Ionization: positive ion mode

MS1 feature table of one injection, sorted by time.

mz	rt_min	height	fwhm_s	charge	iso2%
143.961	8.79	1.7e1	7	-	-
111.520	8.79	1.3e1	5	-	-
201.011	8.79	3.0e1	9	-	-
115.967	8.79	1.5e1	6	-	-
111.524	8.79	1.1e1	5	-	-
154.999	8.80	3.4e1	17	-	-
186.959	8.80	2.8e1	4	-	-
112.522	8.80	1.1e1	6	-	-
130.007	8.80	9.1e0	8	-	-
100.014	8.80	7.1e0	7	-	-
186.964	8.81	3.9e1	7	-	-
155.990	8.82	3.0e0	4	-	-
102.011	8.83	7.1e0	5	-	-
113.018	8.84	9.0e0	7	-	-
100.511	8.85	2.1e1	19	-	-
169.982	8.85	1.3e1	10	-	-
124.957	8.85	4.1e0	4	-	-
101.075	8.86	6.0e0	7	-	-
112.960	8.87	1.5e1	4	-	-
115.969	8.90	1.3e1	4	-	-
156.989	8.90	5.2e0	3	-	-
154.997	8.91	2.8e1	7	-	-
138.989	8.91	4.1e0	4	-	-
141.001	8.92	6.1e0	7	-	-
111.521	8.94	1.4e1	9	-	-
142.969	8.94	1.0e1	4	-	-
126.960	8.94	5.1e0	8	-	-
112.957	8.95	9.1e0	4	-	-
201.009	8.96	2.0e1	5	-	-
115.962	8.96	1.0e1	4	-	-
101.070	8.96	6.8e0	4	-	-
102.096	8.98	1.9e1	7	-	-
155.979	8.98	4.1e0	5	-	-
433.251	8.99	3.6e1	3	-	-
182.987	8.99	3.1e1	14	-	-
110.024	8.99	2.4e1	5	-	-
111.984	8.99	1.7e1	9	-	-
130.012	8.99	7.4e0	7	-	-
182.991	9.00	2.6e1	9	-	-
488.259	9.00	1.2e1	4	-	-
138.970	9.00	5.1e0	4	-	-
486.101	9.01	2.4e1	5	-	-
101.507	9.01	4.1e0	5	-	-
791.362	9.01	9.1e0	6	-	-
110.523	9.01	4.1e0	3	-	-
121.069	9.02	4.3e1	8	-	-
495.099	9.02	4.1e0	2	-	-
474.252	9.03	4.2e1	5	-	-
467.236	9.04	2.1e1	4	-	-
795.320	9.04	1.1e1	4	-	-
142.959	9.04	8.5e0	5	-	-
389.181	9.05	2.1e1	4	-	-
241.895	9.05	1.3e1	4	-	-
370.187	9.05	5.4e0	3	-	-
267.132	9.06	3.6e1	6	-	-
111.989	9.06	1.5e1	3	-	-
140.992	9.06	7.8e0	3	-	-
149.019	9.06	6.1e0	4	-	-
115.970	9.07	1.6e1	6	-	-
101.068	9.07	1.3e1	3	-	-
149.959	9.07	6.1e0	5	-	-
127.034	9.07	4.1e0	4	-	-
112.524	9.07	9.1e0	5	-	-
130.969	9.09	4.2e1	19	-	-
221.048	9.09	4.1e0	6	-	-
433.241	9.10	3.5e1	6	-	-
101.072	9.10	8.1e0	4	-	-
204.962	9.11	4.1e0	5	-	-
121.066	9.12	2.6e1	10	-	-
410.171	9.12	1.6e1	5	-	-
186.963	9.12	3.8e1	10	-	-
119.048	9.12	4.1e0	3	-	-
155.003	9.13	3.3e1	9	-	-
267.122	9.13	2.1e1	2	-	-
114.980	9.13	6.8e0	7	-	-
100.012	9.14	8.1e0	8	-	-
467.230	9.15	1.2e1	7	-	-
144.983	9.15	7.3e0	4	-	-
303.890	9.15	7.1e0	3	-	-
419.229	9.16	3.1e1	9	-	-
169.983	9.16	1.3e1	5	-	-
101.069	9.17	1.0e1	3	-	-
112.521	9.17	8.1e0	9	-	-
102.092	9.18	1.7e1	6	-	-
125.982	9.18	6.1e0	2	-	-
114.968	9.18	1.1e1	3	-	-
117.963	9.18	9.3e0	4	-	-
366.057	9.18	5.1e0	4	-	-
112.960	9.19	8.1e0	7	-	-
110.523	9.19	6.1e0	2	-	-
111.520	9.20	1.4e1	8	-	-
100.015	9.20	8.1e0	4	-	-
102.030	9.20	6.1e0	9	-	-
795.325	9.20	5.1e0	5	-	-
487.239	9.20	3.0e0	3	-	-
434.249	9.21	8.1e0	4	-	-
149.957	9.21	5.1e0	5	-	-
186.959	9.22	2.8e1	3	-	-
485.277	9.22	4.1e0	3	-	-
137.958	9.22	4.1e0	3	-	-
158.009	9.23	1.0e1	4	-	-
489.278	9.23	5.1e0	5	-	-
409.170	9.25	4.4e1	5	-	-
112.516	9.25	9.1e0	5	-	-
404.212	9.26	2.1e1	4	-	-
115.971	9.26	2.0e1	9	-	-
111.524	9.26	1.7e1	5	-	-
171.999	9.26	8.1e0	6	-	-
182.989	9.27	3.3e1	6	-	-
466.217	9.27	1.9e1	4	-	-
159.968	9.27	1.2e1	7	-	-
101.078	9.27	9.1e0	7	-	-
790.375	9.27	8.4e0	4	-	-
130.005	9.27	8.1e0	6	-	-
149.026	9.27	6.1e0	5	-	-
419.241	9.28	2.9e1	5	-	-
111.988	9.28	1.7e1	5	-	-
117.969	9.28	6.1e0	4	-	-
420.221	9.29	4.1e0	5	-	-
288.286	9.29	4.1e0	5	-	-
137.987	9.29	6.1e0	2	-	-
102.095	9.31	1.6e1	10	-	-
100.511	9.34	2.6e1	19	-	-
241.888	9.34	1.3e1	5	-	-
140.996	9.34	1.2e1	6	-	-
139.989	9.34	2.2e1	12	-	-
111.520	9.34	1.6e1	4	-	-
101.512	9.34	4.1e0	5	-	-
102.011	9.34	3.9e0	8	-	-
111.984	9.35	1.7e1	2	-	-
156.997	9.35	7.2e0	4	-	-
111.525	9.39	1.3e1	8	-	-
145.959	9.39	7.1e0	2	-	-
417.237	9.39	5.1e0	5	-	-
110.020	9.40	3.2e1	62	-	-
139.993	9.40	1.8e1	5	-	-
111.986	9.40	1.7e1	18	-	-
147.972	9.40	6.8e0	4	-	-
303.895	9.41	8.1e0	6	-	-
115.966	9.42	1.9e1	3	-	-
241.894	9.43	1.6e1	9	-	-
101.509	9.43	5.1e0	2	-	-
100.010	9.45	5.1e0	6	-	-
165.986	9.45	6.4e0	4	-	-
258.888	9.46	6.1e0	5	-	-
110.518	9.46	5.1e0	6	-	-
185.989	9.48	1.2e1	6	-	-
184.993	9.50	1.0e1	4	-	-
201.013	9.50	2.4e1	7	-	-
115.969	9.50	1.3e1	7	-	-
155.003	9.51	2.9e1	9	-	-
101.077	9.51	8.1e0	5	-	-
153.982	9.52	9.1e0	3	-	-
157.999	9.54	1.5e1	4	-	-
111.522	9.55	1.9e1	10	-	-
111.983	9.56	2.2e1	5	-	-
100.507	9.56	1.5e1	5	-	-
184.988	9.56	1.5e1	4	-	-
186.963	9.56	2.9e1	4	-	-
143.958	9.56	1.5e1	6	-	-
142.964	9.56	1.4e1	3	-	-
417.247	9.56	6.1e0	6	-	-
112.964	9.59	1.3e1	6	-	-
137.962	9.59	4.3e0	6	-	-
128.955	9.61	3.7e1	25	-	-
102.510	9.61	5.1e0	5	-	-
145.965	9.62	9.8e0	3	-	-
101.504	9.62	4.1e0	5	-	-
182.983	9.63	3.3e1	6	-	-
159.975	9.63	7.5e0	4	-	-
146.978	9.63	3.0e0	3	-	-
115.965	9.64	1.7e1	7	-	-
111.523	9.65	1.9e1	9	-	-
185.987	9.65	1.3e1	7	-	-
169.977	9.66	9.5e0	10	-	-
171.999	9.66	9.1e0	7	-	-
337.266	9.67	5.7e0	6	-	-
113.017	9.68	1.4e1	7	-	-
258.892	9.68	8.1e0	3	-	-
100.015	9.69	1.0e1	4	-	-
159.979	9.70	9.1e0	4	-	-
182.991	9.71	2.5e1	6	-	-
101.099	9.71	4.1e0	5	-	-
140.968	9.72	7.1e0	3	-	-
138.987	9.72	4.1e0	4	-	-
110.521	9.73	5.1e0	6	-	-
114.973	9.74	9.1e0	10	-	-
143.039	9.74	4.1e0	3	-	-
186.961	9.75	2.9e1	5	-	-
130.967	9.75	2.8e1	4	-	-
258.883	9.75	7.1e0	5	-	-
100.008	9.75	5.1e0	5	-	-
107.074	9.78	4.1e0	3	-	-
110.527	9.78	3.0e0	3	-	-
102.093	9.78	1.3e1	8	-	-
112.517	9.78	1.2e1	6	-	-
143.964	9.83	1.5e1	9	-	-
100.017	9.83	7.1e0	8	-	-
186.964	9.84	3.8e1	3	-	-
100.960	9.85	5.1e0	7	-	-
